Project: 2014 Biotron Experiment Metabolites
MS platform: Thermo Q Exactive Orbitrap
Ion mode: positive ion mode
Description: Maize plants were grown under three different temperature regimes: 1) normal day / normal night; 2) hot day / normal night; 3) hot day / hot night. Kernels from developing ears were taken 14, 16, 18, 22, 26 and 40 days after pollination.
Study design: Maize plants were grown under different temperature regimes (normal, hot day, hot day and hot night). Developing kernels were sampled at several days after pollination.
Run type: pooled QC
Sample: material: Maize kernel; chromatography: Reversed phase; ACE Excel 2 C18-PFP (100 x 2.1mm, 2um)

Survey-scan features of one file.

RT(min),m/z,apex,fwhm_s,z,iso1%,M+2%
0.79,101.0716,1.5e6,3,-,-,-
0.79,221.0422,7.7e7,3,1,6,7
0.79,120.0659,3.3e7,3,1,4,1
0.79,206.0554,1.7e6,3,-,-,-
0.80,205.0685,3.8e7,3,1,6,1
0.80,183.0866,3.6e7,3,1,6,1
0.80,165.0759,6.3e6,4,1,7,-
0.80,170.0926,3.4e6,4,1,7,-
0.80,200.1131,2.5e6,3,1,6,-
0.80,219.0268,6.5e7,3,1,6,6
0.80,198.0972,2.6e7,3,1,6,1
0.80,129.0550,5.5e6,4,-,-,-
0.80,270.1182,2.8e6,3,1,9,-
0.81,130.0502,8.0e7,5,1,5,1
0.81,203.0527,2.5e7,4,1,6,-
0.81,180.0869,2.2e7,3,1,5,1
0.81,102.0555,1.3e7,6,1,4,-
0.81,186.0163,5.9e6,2,1,5,7
0.81,170.0426,3.5e6,3,1,6,-
0.81,326.1263,3.3e6,3,1,15,-
0.81,408.0899,1.6e6,3,1,35,-
0.81,148.1088,1.4e6,3,1,6,-
0.82,296.0654,6.6e6,2,1,8,7
0.82,84.0452,3.8e6,3,1,4,-
0.82,164.0917,1.5e6,3,-,-,-
0.83,258.1099,1.7e7,2,1,9,1
0.83,351.0691,1.5e7,2,1,11,6
0.83,460.1667,9.4e6,2,1,18,4
0.83,280.0923,2.2e6,2,1,10,-
0.83,148.0556,2.0e6,3,-,-,-
0.83,214.0590,1.6e6,2,-,-,-
0.83,176.1032,1.2e7,2,1,5,-
0.83,330.1387,9.5e6,2,1,11,3
0.83,335.0940,7.7e6,3,1,13,2
0.83,159.0766,2.5e6,2,1,6,-
0.83,402.1599,2.0e6,3,1,16,-
0.83,166.0535,1.8e6,2,-,-,-
0.84,146.0815,4.0e6,2,-,-,-
0.84,104.0712,4.7e7,1,1,6,1
0.84,189.1346,4.3e7,2,1,7,-
0.84,135.0478,2.8e6,2,-,-,-
0.85,104.1074,1.2e8,1,-,-,-
0.86,104.0716,6.5e7,2,1,4,-
0.86,87.0447,6.7e6,2,1,3,-
0.86,221.1855,1.8e7,1,1,10,-
0.86,139.5311,2.0e6,4,-,-,-
0.87,118.0865,1.5e7,2,1,6,-
0.87,104.1074,3.1e8,2,1,6,-
0.88,85.0291,2.1e7,1,1,5,-
0.88,432.1711,1.3e7,3,1,19,3
0.88,490.1772,1.2e7,3,1,17,-
0.88,381.0793,7.3e6,4,1,14,6
0.88,476.1614,3.9e6,3,1,20,-
0.88,446.1868,3.5e6,2,1,17,-
0.88,399.1435,2.6e6,2,1,18,-
0.88,462.1816,1.6e6,3,1,18,6
0.88,448.1661,1.5e6,2,-,-,-
0.88,97.0290,1.4e7,2,1,6,-
0.88,222.0970,2.6e6,2,1,10,-
0.88,168.0655,1.7e6,2,-,-,-
0.88,115.0394,1.5e6,3,1,15,-
0.89,116.0709,1.7e8,2,1,6,-
0.89,127.0392,5.9e7,2,1,7,1
0.89,138.0549,4.4e7,2,1,7,-
0.89,145.0497,2.9e7,3,1,6,1
0.89,325.1128,2.6e7,2,1,13,2
0.89,162.0761,9.7e6,2,1,6,-
0.89,342.1390,8.9e6,2,1,12,2
0.89,289.0914,6.1e6,2,1,13,-
0.89,204.0867,5.6e6,2,1,7,-
0.89,134.0813,5.2e6,3,1,4,-
0.89,458.1858,4.8e6,2,1,19,4
0.89,205.1180,4.1e6,2,1,9,-
0.89,129.0661,3.9e6,2,1,5,6
0.89,109.0288,3.9e6,3,1,5,-
0.89,522.2022,3.9e6,2,1,22,6
0.89,527.1580,3.8e6,2,1,23,3
0.89,343.1234,3.0e6,3,1,13,-
0.89,161.0922,2.9e6,2,1,6,-
0.89,99.0446,2.8e6,3,1,5,-
0.89,135.0958,2.7e6,2,-,-,-
0.89,271.0807,2.3e6,2,1,13,-
0.89,259.0809,2.1e6,3,1,10,-
0.89,504.1924,2.0e6,2,1,20,-
0.89,203.1504,1.9e6,2,-,-,-
0.89,307.1023,1.5e6,3,1,17,-
0.89,70.0659,1.5e6,2,-,-,-
0.89,360.1494,5.3e7,3,1,13,3
0.89,388.1802,3.0e6,2,1,15,-
0.89,261.0370,3.0e6,4,1,6,-
0.90,98.9848,2.7e6,6,-,-,-
0.92,205.0685,1.6e6,3,1,6,-
0.92,203.0526,3.2e6,4,1,6,-
0.92,281.0707,1.4e6,4,2,29,-
0.96,365.1048,4.2e7,11,1,14,3
0.97,362.0971,6.0e6,10,2,29,-
0.97,533.1557,4.2e6,8,2,37,-
1.01,200.0445,5.9e6,9,2,13,-
1.01,211.5525,4.6e6,9,-,-,-
1.03,160.0373,3.4e6,5,1,7,-
1.08,138.0554,1.5e7,7,1,8,-
1.08,258.0499,4.4e6,5,2,18,-
1.09,203.1506,2.0e6,7,1,7,-
1.12,157.0112,8.9e6,8,1,4,-
1.12,218.9815,1.6e6,11,1,5,-
1.12,306.9973,1.4e6,6,1,10,-
1.13,154.0025,4.2e6,7,1,2,2
1.14,125.5158,1.8e6,10,-,-,-
1.15,116.5108,2.2e6,11,-,-,-
1.18,118.0868,3.5e7,11,1,6,-
1.19,72.0817,2.0e6,10,1,5,-
1.23,199.0214,1.6e6,10,1,6,-
1.23,177.0395,5.5e6,10,1,6,-
1.26,137.5158,1.4e6,11,-,-,-
1.32,104.1076,4.8e6,4,-,-,-
1.34,325.0434,1.7e6,5,1,9,2
1.38,104.1076,4.3e6,24,-,-,-
1.50,150.0585,1.8e7,7,1,6,5
1.50,133.0321,2.0e6,7,-,-,-
1.70,308.0916,1.2e7,10,1,11,4
1.75,102.9709,2.7e6,35,-,-,-
1.81,348.0703,3.9e6,16,1,10,2
1.86,140.0685,2.0e6,38,1,5,-
1.96,130.0502,1.7e6,9,-,-,-
2.02,215.0165,9.0e6,9,1,6,1
2.02,145.5130,2.9e6,10,-,-,-
2.02,147.0289,2.9e6,9,1,5,-
2.02,212.0079,1.8e6,7,2,14,-
2.02,129.0186,4.4e6,9,1,5,1
2.02,175.0239,1.7e6,8,-,-,-
2.03,154.5182,2.8e6,7,-,-,-
2.03,193.0347,1.5e6,8,1,6,-
2.17,102.9709,2.9e6,25,-,-,-
2.33,132.1023,1.4e7,7,1,6,-
2.37,101.0239,3.7e6,2,-,-,-
2.42,101.0239,5.1e6,5,1,5,1
2.43,117.5184,1.4e6,9,-,-,-
2.63,132.1023,1.7e7,8,1,6,-
2.66,102.9708,3.3e6,32,-,-,-
2.76,102.9708,3.4e6,12,-,-,-
3.00,102.9708,3.5e6,2,-,-,-
3.05,102.9708,3.5e6,4,-,-,-
3.19,102.9708,3.5e6,7,-,-,-
3.23,102.9708,3.5e6,3,-,-,-
3.33,102.9708,3.5e6,3,-,-,-
3.37,102.9708,3.5e6,2,-,-,-
3.40,102.9708,3.6e6,3,-,-,-
3.53,102.9709,3.6e6,6,-,-,-
3.56,183.0850,1.5e6,9,1,2,-
3.58,182.0816,1.6e7,9,-,-,-
3.58,165.0549,1.6e6,9,1,9,-
3.61,102.9709,3.6e6,9,-,-,-
3.76,102.9708,3.7e6,3,-,-,-
3.82,102.9709,3.7e6,2,-,-,-
3.87,102.9708,3.8e6,4,-,-,-
4.04,102.9708,3.9e6,10,-,-,-
4.05,159.9695,3.2e6,296,-,-,-
4.05,118.9432,1.7e6,272,-,-,-
4.08,102.9708,3.8e6,3,-,-,-
4.15,102.9708,3.9e6,4,-,-,-
4.23,102.9708,3.9e6,4,-,-,-
4.28,102.9708,4.0e6,7,-,-,-
4.43,102.9708,3.9e6,3,-,-,-
4.46,102.9708,4.0e6,3,-,-,-
4.54,102.9708,3.9e6,4,-,-,-
4.62,102.9708,4.0e6,3,-,-,-
4.72,102.9709,4.1e6,10,-,-,-
4.78,136.9535,2.4e6,271,1,2,-
4.86,102.9708,4.1e6,3,-,-,-
4.95,102.9709,4.2e6,10,-,-,-
5.09,102.9708,4.2e6,3,-,-,-
5.16,102.9708,4.2e6,8,-,-,-
5.18,116.9667,2.8e6,267,-,-,-
5.25,148.9763,2.8e6,197,-,-,-
5.26,102.9708,4.1e6,1,-,-,-
5.32,102.9709,4.2e6,14,-,-,-
5.32,84.9604,1.5e6,265,-,-,-
5.38,120.9814,3.6e6,219,1,1,-
5.53,102.9708,4.0e6,6,-,-,-
5.67,143.9970,3.2e6,308,-,-,-
5.67,90.5266,3.8e6,13,-,-,-
5.69,125.9866,3.4e6,382,-,-,-
5.72,90.5265,4.6e6,3,-,-,-
5.74,99.5318,3.0e6,10,-,-,-
5.75,79.0187,3.6e6,34,-,-,-
5.75,88.0239,2.8e6,288,-,-,-
5.79,90.5265,7.0e6,4,-,-,-
5.80,99.5319,3.6e6,4,-,-,-
5.83,90.5265,7.1e6,3,-,-,-
5.86,99.5318,4.5e6,4,-,-,-
5.86,141.9589,2.7e6,303,-,-,-
5.90,90.5265,8.8e6,4,-,-,-
5.90,99.5318,4.6e6,2,-,-,-
5.92,268.1042,1.5e6,6,1,10,-
5.95,139.9824,3.2e6,260,-,-,-
5.95,90.5265,9.9e6,6,-,-,-
5.96,99.5317,5.1e6,3,1,1,-
6.00,99.5317,4.8e6,3,-,-,-
6.00,150.0144,1.5e6,70,1,3,-
6.04,90.5265,1.0e7,3,-,-,-
